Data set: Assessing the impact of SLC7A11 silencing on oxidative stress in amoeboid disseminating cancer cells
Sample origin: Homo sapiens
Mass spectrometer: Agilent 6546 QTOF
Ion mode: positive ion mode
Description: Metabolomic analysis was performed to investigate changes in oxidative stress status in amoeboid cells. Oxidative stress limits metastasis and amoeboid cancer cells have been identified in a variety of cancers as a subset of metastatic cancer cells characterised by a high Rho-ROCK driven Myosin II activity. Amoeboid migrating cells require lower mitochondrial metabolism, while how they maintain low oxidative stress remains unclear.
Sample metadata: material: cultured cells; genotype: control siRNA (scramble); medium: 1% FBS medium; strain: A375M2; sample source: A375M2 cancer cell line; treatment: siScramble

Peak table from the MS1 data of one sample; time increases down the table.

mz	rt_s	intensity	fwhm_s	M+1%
1094.633	691	3.0e3	9	-
654.766	692	5.7e3	253	-
224.905	692	4.1e3	18	-
1044.645	692	3.6e3	6	-
962.724	692	3.5e3	8	-
698.735	692	3.0e3	12	-
572.858	693	4.2e3	28	-
206.929	693	3.4e3	9	-
840.679	693	3.2e3	16	-
928.607	694	4.9e3	10	-
261.130	694	4.6e3	36	-
550.873	695	2.9e3	12	-
396.895	696	6.9e3	46	-
676.751	696	4.3e3	26	-
416.832	696	4.0e3	8	-
808.751	696	3.8e3	23	-
616.824	696	3.7e3	18	-
126.127	697	4.2e3	9	-
176.979	698	6.2e3	93	-
181.930	698	4.0e3	10	-
217.103	698	3.5e3	16	-
780.755	698	3.4e3	19	-
664.718	698	2.9e3	6	-
236.909	699	4.7e3	15	-
199.941	699	3.1e3	7	-
518.797	700	3.9e3	19	-
846.697	700	3.5e3	6	-
352.933	701	4.8e3	37	-
105.953	701	4.0e3	41	-
398.874	702	4.4e3	21	-
962.731	702	3.4e3	12	-
146.972	702	2.9e3	14	-
251.124	704	6.9e3	9	-
1148.530	707	3.5e3	8	-
852.711	707	3.2e3	12	-
1073.287	709	4.0e3	7	-
896.673	709	3.9e3	11	-
846.685	709	3.5e3	15	-
372.871	710	4.6e3	5	-
105.033	710	4.5e3	4	-
1051.866	714	7.3e3	7	65
1292.612	714	6.7e3	6	-
1200.224	714	5.5e3	7	126
1203.223	714	5.2e3	8	-
1292.832	714	4.7e3	10	-
1121.714	715	7.3e3	7	-
1051.681	715	7.1e3	8	-
1119.988	715	6.7e3	7	167
1201.756	715	6.7e3	9	-
1200.147	715	6.5e3	6	115
1121.590	715	6.5e3	10	200
1294.294	715	6.4e3	5	-
1203.134	715	6.4e3	7	-
1292.682	715	6.2e3	7	-
1123.534	715	6.1e3	9	95
1053.059	715	6.1e3	6	-
1295.755	715	6.1e3	7	-
1201.978	715	6.1e3	6	-
1203.775	715	6.0e3	6	-
988.695	715	5.0e3	7	-
1295.991	715	4.9e3	5	-
1053.241	715	4.8e3	6	84
1297.522	715	4.7e3	6	-
1134.796	715	4.4e3	10	-
1208.052	715	4.2e3	8	-
1121.994	716	7.3e3	10	75
1122.130	716	7.1e3	12	-
1123.522	716	7.1e3	8	83
1203.422	716	7.0e3	6	-
1120.271	716	6.8e3	10	-
1053.116	716	6.6e3	6	-
1120.055	716	6.3e3	5	195
1123.464	716	6.0e3	10	-
1201.639	716	5.8e3	7	119
1053.173	716	5.8e3	7	94
1122.919	716	5.7e3	10	195
1123.335	716	5.6e3	7	-
1199.984	716	5.5e3	6	134
1199.916	716	5.5e3	6	122
1050.544	716	5.5e3	6	-
1200.070	717	7.2e3	6	111
1292.453	717	7.2e3	10	-
1203.556	717	6.3e3	9	104
1121.940	717	6.1e3	7	-
1050.178	717	6.1e3	9	-
1124.592	717	5.8e3	6	-
1294.152	717	4.6e3	8	-
1122.116	718	6.8e3	8	-
1292.531	718	6.8e3	9	-
1294.219	718	6.3e3	12	-
1120.652	718	5.5e3	11	-
626.773	721	5.0e3	6	-
126.054	725	4.6e3	38	-
808.742	725	3.5e3	9	-
257.134	730	5.2e3	11	-
1295.755	730	3.5e3	7	-
1022.652	731	3.8e3	19	-
252.864	733	4.6e3	33	-
808.751	734	3.3e3	8	-
868.676	735	3.9e3	13	-
